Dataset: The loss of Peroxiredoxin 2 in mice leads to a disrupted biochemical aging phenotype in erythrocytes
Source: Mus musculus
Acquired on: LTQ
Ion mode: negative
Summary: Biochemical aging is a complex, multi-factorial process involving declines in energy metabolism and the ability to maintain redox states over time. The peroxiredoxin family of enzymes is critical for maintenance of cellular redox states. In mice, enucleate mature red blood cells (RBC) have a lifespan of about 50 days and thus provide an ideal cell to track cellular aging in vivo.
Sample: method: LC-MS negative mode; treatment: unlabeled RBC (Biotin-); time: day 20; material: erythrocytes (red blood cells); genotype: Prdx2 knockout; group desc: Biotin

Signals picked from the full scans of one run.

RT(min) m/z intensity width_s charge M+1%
5.74 824.2 3.9e3 2 - -
5.74 849.5 3.8e3 7 - -
5.74 710.6 2.6e3 5 - -
5.74 216.2 2.4e3 4 - -
5.74 402.4 1.3e4 2 - -
5.74 561.6 1.1e4 7 - -
5.74 620.1 7.6e3 3 - -
5.74 741.5 7.2e3 8 - -
5.74 884.5 6.0e3 6 - -
5.74 695.9 5.0e3 2 - -
5.74 733.8 4.9e3 2 - -
5.74 701.7 3.8e3 4 - -
5.74 306.2 3.5e3 2 - -
5.74 429.3 3.5e3 5 - -
5.74 665.5 3.3e3 2 - -
5.74 324.3 2.8e3 3 - -
5.75 230.1 6.5e3 6 - -
5.75 508.1 5.0e3 3 - -
5.75 607.0 4.0e3 2 - -
5.75 714.5 3.7e3 7 - -
5.75 487.1 2.2e3 3 - -
5.76 294.3 8.6e3 2 - -
5.76 409.1 8.4e3 3 - -
5.76 579.4 8.2e3 2 - -
5.76 512.0 6.8e3 3 - -
5.76 695.5 6.3e3 3 - -
5.76 239.2 5.5e3 11 - -
5.76 644.7 5.2e3 3 - -
5.76 640.8 4.8e3 2 - -
5.76 378.7 2.2e3 3 - -
5.76 198.1 1.3e4 14 - -
5.76 636.8 1.0e4 11 - -
5.76 748.6 8.3e3 5 - -
5.76 871.3 8.2e3 7 - -
5.76 637.6 7.0e3 5 - -
5.76 687.5 6.6e3 4 - -
5.76 511.2 6.4e3 5 - -
5.76 235.3 5.4e3 14 - -
5.76 391.5 5.2e3 3 - -
5.76 389.2 4.5e3 7 - -
5.76 522.9 4.0e3 3 - -
5.76 500.3 3.3e3 7 - -
5.77 593.3 1.3e4 2 - -
5.77 732.6 8.8e3 3 1 50
5.77 870.3 8.7e3 4 - -
5.77 885.3 6.1e3 5 - -
5.77 709.0 5.5e3 6 - -
5.77 677.8 5.4e3 6 - -
5.77 314.1 5.4e3 3 - -
5.77 563.8 4.8e3 2 - -
5.77 668.5 4.6e3 2 - -
5.77 629.3 4.3e3 5 - -
5.77 752.5 4.2e3 5 - -
5.77 908.3 3.1e3 4 - -
5.77 678.4 2.9e3 3 - -
5.78 497.9 1.4e4 3 1 45
5.78 644.6 9.8e3 9 - -
5.78 863.2 7.5e3 6 - -
5.78 358.5 7.2e3 3 - -
5.78 661.8 6.2e3 6 - -
5.78 722.8 5.8e3 6 - -
5.78 691.8 4.9e3 10 - -
5.78 795.9 3.8e3 3 - -
5.78 607.6 2.4e3 6 - -
5.79 642.0 1.3e4 3 - -
5.79 860.1 8.2e3 5 - -
5.79 847.2 7.6e3 5 - -
5.79 870.7 7.1e3 5 - -
5.79 881.4 6.7e3 4 - -
5.79 448.5 6.6e3 16 - -
5.79 323.2 5.6e3 8 - -
5.79 666.0 5.3e3 4 - -
5.79 797.5 5.3e3 7 - -
5.79 734.5 4.8e3 5 - -
5.79 156.3 4.7e3 3 - -
5.79 884.2 4.6e3 10 - -
5.79 315.6 4.5e3 3 - -
5.79 707.7 3.8e3 4 - -
5.79 289.2 3.7e3 13 - -
5.79 705.7 3.6e3 6 - -
5.79 441.6 3.4e3 3 - -
5.79 868.7 3.4e3 4 - -
5.79 236.3 1.3e4 6 - -
5.79 830.9 1.1e4 7 - -
5.79 373.0 7.5e3 3 - -
5.79 639.5 7.0e3 7 - -
5.79 877.5 6.1e3 5 - -
5.79 691.1 5.8e3 6 - -
5.79 366.5 5.0e3 4 - -
5.79 484.1 5.0e3 5 - -
5.79 357.1 4.6e3 3 - -
5.79 909.4 4.5e3 4 - -
5.79 378.3 3.6e3 5 - -
5.79 390.6 3.0e3 4 - -
5.80 300.4 8.8e3 3 - -
5.80 780.3 8.4e3 3 - -
5.80 237.2 6.7e3 8 - -
5.80 556.4 6.0e3 4 - -
5.80 483.2 5.7e3 5 - -
5.80 667.6 5.1e3 8 - -
5.80 349.4 3.8e3 3 - -
5.80 455.1 3.6e3 3 - -
5.80 724.5 3.4e3 5 - -
5.80 584.2 3.1e3 4 - -
5.81 144.3 1.0e4 5 - -
5.81 282.4 1.0e4 26 - -
5.81 505.9 9.0e3 4 - -
5.81 574.4 6.9e3 3 - -
5.81 680.0 6.3e3 7 - -
5.81 697.0 6.2e3 2 - -
5.81 689.6 5.0e3 4 - -
5.81 582.6 2.5e3 4 - -
5.81 497.3 1.1e4 2 - -
5.81 571.3 9.4e3 3 - -
5.81 888.1 9.2e3 8 - -
5.81 709.7 9.0e3 2 - -
5.81 557.6 8.0e3 3 - -
5.81 375.3 7.9e3 3 - -
5.81 383.4 7.5e3 2 - -
5.81 562.5 6.2e3 5 - -
5.81 130.2 5.9e3 3 - -
5.81 689.2 5.7e3 4 - -
5.81 315.3 5.5e3 15 - -
5.81 639.8 4.9e3 3 - -
5.81 688.1 4.7e3 3 - -
5.81 504.5 4.6e3 10 - -
5.81 426.4 4.6e3 7 - -
5.81 342.6 4.2e3 2 - -
5.81 704.7 4.0e3 5 - -
5.81 428.7 4.0e3 4 - -
5.81 384.4 3.9e3 6 - -
5.81 555.2 3.9e3 2 - -
5.82 392.7 1.2e4 7 - -
5.82 233.2 1.1e4 7 - -
5.82 182.2 1.1e4 25 - -
5.82 645.8 8.6e3 10 - -
5.82 765.2 7.0e3 12 - -
5.82 617.5 5.9e3 3 - -
5.82 575.7 4.8e3 2 - -
5.82 570.8 3.8e3 4 - -
5.82 571.9 3.0e3 4 - -
5.82 247.3 2.9e3 9 - -
5.83 791.5 1.4e4 6 - -
5.83 451.3 9.4e3 5 - -
5.83 373.7 9.4e3 6 - -
5.83 418.5 7.0e3 31 - -
5.83 651.7 5.0e3 5 - -
5.83 616.8 4.7e3 3 - -
5.83 676.0 4.3e3 3 - -
5.83 901.5 4.3e3 8 - -
5.83 690.0 4.1e3 5 - -
5.83 742.6 3.9e3 3 - -
5.83 597.6 3.3e3 4 - -
5.83 530.6 3.1e3 4 - -
5.83 216.3 2.9e3 5 - -
5.83 638.7 1.1e4 11 - -
5.83 886.3 1.0e4 6 - -
5.83 421.3 7.5e3 3 - -
5.83 451.5 6.2e3 3 - -
5.83 695.4 5.9e3 24 - -
5.83 555.9 5.8e3 6 - -
5.83 408.6 4.7e3 3 - -
5.83 803.5 3.9e3 9 - -
5.83 208.2 3.6e3 8 - -
5.83 675.2 3.3e3 4 - -
5.84 746.5 1.4e4 6 1 59
5.84 841.6 1.3e4 4 - -
5.84 398.5 1.0e4 4 - -
5.84 420.8 7.5e3 7 - -
5.84 687.2 4.9e3 7 - -
5.84 624.7 4.4e3 12 - -
5.84 365.4 3.5e3 18 - -
5.85 652.7 9.3e3 8 1 54
5.85 749.3 8.8e3 3 - -
5.85 680.8 8.8e3 11 - -
5.85 108.0 7.8e3 24 - -
5.85 681.7 7.1e3 10 - -
5.85 231.2 7.0e3 6 - -
5.85 830.1 6.9e3 3 - -
5.85 692.3 6.0e3 4 - -
5.85 859.7 5.8e3 3 - -
5.85 399.8 5.0e3 8 - -
5.85 361.3 4.9e3 6 - -
5.85 554.3 4.6e3 5 - -
5.85 678.3 4.3e3 3 - -
5.85 824.4 4.1e3 8 - -
5.85 414.8 4.0e3 4 - -
5.85 904.8 3.0e3 5 - -
5.85 457.3 3.0e3 9 - -
5.86 477.4 7.8e3 8 - -
5.86 822.1 7.0e3 2 - -
5.86 666.5 6.9e3 10 - -
5.86 885.3 6.9e3 3 - -
5.86 708.6 6.5e3 8 - -
5.86 314.4 6.5e3 10 - -
5.86 177.2 6.0e3 40 - -
5.86 296.5 5.1e3 9 - -
5.86 676.9 4.5e3 2 - -
5.86 654.4 4.2e3 4 - -
5.86 711.2 3.7e3 5 - -
5.86 796.5 3.2e3 4 - -
5.86 460.4 8.6e3 3 - -
5.86 691.4 8.0e3 5 - -
5.86 604.7 4.7e3 4 - -
5.86 160.1 4.1e3 15 - -
5.86 273.2 4.0e3 19 - -
5.86 433.3 3.8e3 6 - -
5.86 512.7 3.6e3 3 - -
5.86 362.6 3.1e3 7 - -
5.87 842.4 1.4e4 5 - -
5.87 606.0 9.9e3 2 - -
5.87 764.9 8.5e3 2 - -
5.87 395.2 7.4e3 2 - -
5.87 348.5 7.2e3 3 - -
5.87 212.1 5.6e3 13 - -
5.87 722.5 5.5e3 5 - -
5.87 508.5 5.0e3 5 - -
5.87 534.9 4.4e3 7 - -
5.87 208.4 4.4e3 2 - -
5.87 429.3 4.2e3 8 - -
5.87 391.5 4.0e3 7 - -
5.87 194.2 3.8e3 18 - -
5.87 258.4 3.7e3 6 - -
5.87 226.2 3.7e3 9 - -
5.87 814.5 3.5e3 7 - -
5.87 440.3 2.8e3 7 - -
5.87 389.2 2.8e3 3 - -
5.87 545.2 2.7e3 2 - -
5.87 704.4 2.7e3 3 - -
5.88 187.2 1.1e4 35 - -
5.88 680.5 1.0e4 6 - -
5.88 650.7 1.0e4 2 - -
5.88 719.6 1.0e4 20 - -
5.88 327.3 9.9e3 8 - -
5.88 709.2 7.0e3 10 - -
5.88 870.3 6.4e3 11 - -
5.88 595.5 5.9e3 2 - -
5.88 395.6 5.2e3 5 - -
5.88 411.5 5.1e3 15 - -
5.88 864.4 4.1e3 2 - -
5.88 907.7 3.6e3 2 - -
5.88 640.2 3.2e3 4 - -
5.88 849.0 2.9e3 6 - -
5.88 491.7 2.1e3 4 - -
5.88 619.7 1.1e4 3 - -
5.88 519.5 1.1e4 7 - -
5.88 664.8 8.5e3 5 1 40
5.88 437.4 8.1e3 2 - -
5.88 694.8 6.2e3 3 - -
5.88 408.8 5.5e3 2 - -
5.88 379.3 5.3e3 3 - -
5.88 622.0 4.8e3 4 - -
5.88 869.2 4.8e3 5 - -
5.88 360.4 4.6e3 12 - -
5.88 878.5 4.5e3 9 - -
5.88 868.3 4.4e3 3 - -
5.88 643.9 3.4e3 2 - -
5.88 617.9 3.0e3 3 - -
5.89 524.4 1.1e4 2 - -
5.89 660.6 7.1e3 7 - -
5.89 693.8 7.0e3 3 - -
5.89 692.7 5.6e3 2 - -
5.89 541.7 4.4e3 4 - -
5.89 507.3 4.3e3 4 - -
5.89 852.3 3.7e3 4 - -
5.89 376.6 3.5e3 5 - -
5.89 641.7 3.2e3 4 - -
5.89 511.3 3.1e3 4 - -
5.89 377.8 1.9e3 3 - -
5.90 681.4 1.0e4 5 - -
5.90 775.7 7.0e3 6 - -
5.90 412.6 5.8e3 11 - -
5.90 695.9 4.7e3 4 - -
5.90 687.7 4.6e3 4 - -
5.90 780.2 4.2e3 8 - -
5.90 260.2 3.2e3 8 - -
5.90 484.0 2.7e3 3 - -
5.90 847.6 6.1e3 3 - -
5.90 688.5 5.4e3 3 - -
5.90 582.5 4.7e3 3 - -
5.90 441.2 4.1e3 16 - -
5.90 415.2 3.9e3 13 - -
5.90 302.3 2.8e3 3 - -
5.90 752.6 2.8e3 4 - -
5.90 322.3 2.7e3 4 - -
5.90 672.2 2.1e3 3 - -
5.91 409.2 1.1e4 5 - -
5.91 637.7 7.2e3 7 - -
5.91 813.5 6.9e3 8 - -
5.91 723.7 5.0e3 3 - -
5.91 536.5 4.8e3 3 - -
5.91 849.4 4.1e3 6 - -
5.91 384.6 3.5e3 6 - -
5.91 494.3 3.4e3 4 - -
5.92 872.9 1.3e4 6 - -
5.92 645.9 1.0e4 2 - -
5.92 249.3 7.3e3 20 - -
5.92 902.5 5.8e3 7 - -
5.92 493.4 4.7e3 5 - -
5.92 208.1 4.4e3 4 - -
5.92 682.8 4.0e3 5 - -
5.92 781.0 3.7e3 6 - -
5.92 867.7 3.5e3 7 - -
5.92 806.4 3.4e3 2 - -
5.92 628.5 3.4e3 8 - -
5.92 428.3 3.3e3 3 - -
5.92 140.2 2.8e3 5 - -
5.92 486.4 2.1e3 3 - -
5.92 200.2 9.4e3 25 - -
5.92 324.8 6.3e3 4 - -
5.92 438.4 5.8e3 5 - -
5.92 679.5 5.3e3 2 - -
5.92 709.5 4.7e3 3 - -
5.92 467.3 3.7e3 5 - -
5.92 882.2 3.7e3 4 - -
5.93 420.3 1.1e4 12 - -
5.93 392.3 9.3e3 9 - -
5.93 680.9 9.1e3 10 - -
5.93 463.4 8.8e3 3 - -
5.93 397.6 8.8e3 7 - -
5.93 396.7 8.4e3 4 - -
5.93 419.4 7.5e3 23 - -
5.93 707.0 6.5e3 3 - -
5.93 258.9 6.5e3 9 - -
5.93 766.2 6.5e3 6 - -
5.93 328.3 4.2e3 3 - -
5.93 574.6 3.9e3 2 - -
5.93 907.5 3.6e3 3 - -
5.93 850.3 3.5e3 2 - -
5.93 291.3 3.0e3 11 - -
5.93 433.7 3.0e3 2 - -
5.93 530.6 2.3e3 3 - -
5.94 889.2 1.2e4 14 - -
5.94 859.6 1.1e4 3 - -
5.94 461.2 1.0e4 3 - -
5.94 396.4 6.8e3 4 - -
5.94 765.2 4.2e3 3 - -
5.94 607.1 4.2e3 8 - -
5.94 456.4 3.6e3 4 - -
5.94 715.4 3.6e3 3 - -
5.94 891.3 3.5e3 7 - -
5.94 307.4 3.5e3 3 - -
5.94 216.3 2.3e3 2 - -
5.94 661.8 6.0e3 3 - -
5.94 689.4 5.3e3 8 - -
5.94 749.6 5.1e3 4 - -
5.94 178.2 5.1e3 3 - -
5.94 465.3 5.0e3 7 - -
5.94 402.3 4.9e3 5 - -
5.94 280.4 4.6e3 6 - -
5.94 170.2 4.2e3 8 - -
5.94 677.0 4.1e3 3 - -
5.94 751.7 3.0e3 9 - -
5.94 802.3 2.9e3 3 - -
5.94 268.3 2.9e3 7 - -
5.94 238.3 2.4e3 5 - -
5.95 398.7 1.3e4 15 - -
5.95 908.2 8.5e3 4 - -
5.95 868.4 7.4e3 3 1 48
5.95 796.2 5.6e3 8 - -
5.95 421.3 5.1e3 3 - -
5.95 224.1 2.7e3 5 - -
5.95 698.4 2.6e3 4 - -
5.96 859.2 1.4e4 14 - -
5.96 809.2 9.7e3 3 - -
5.96 721.4 8.0e3 3 - -
5.96 506.7 7.8e3 6 - -
5.96 639.7 5.7e3 1 - -
5.96 385.1 3.8e3 3 - -
5.96 466.6 3.4e3 6 - -
5.96 569.5 2.7e3 3 - -
5.97 861.4 1.2e4 10 1 79
5.97 354.8 1.1e4 9 - -
5.97 828.4 1.1e4 3 1 59
5.97 805.0 1.0e4 4 - -
5.97 620.6 7.8e3 8 1 54
5.97 210.1 5.0e3 7 - -
5.97 767.5 4.4e3 10 - -
5.97 394.4 3.8e3 5 - -
5.97 217.2 3.1e3 11 - -
5.97 391.0 2.9e3 4 - -
5.97 243.2 1.1e4 14 - -
5.97 616.5 9.5e3 4 1 37
5.97 694.7 8.8e3 4 - -
5.97 846.4 8.7e3 12 - -
5.97 693.8 6.7e3 3 - -
5.97 148.2 6.5e3 22 - -
5.97 507.6 6.4e3 9 - -
5.97 822.1 5.4e3 5 - -
5.97 665.9 5.3e3 3 - -
5.97 421.6 5.2e3 5 - -
5.97 176.1 5.2e3 27 - -
5.97 354.2 5.1e3 7 - -
5.97 434.5 2.5e3 5 - -
5.98 845.4 7.5e3 19 - -
5.98 168.2 5.9e3 19 - -
5.98 706.2 4.3e3 5 - -
5.98 625.6 4.1e3 4 - -
5.98 751.3 3.7e3 3 - -
5.98 534.6 3.5e3 4 - -
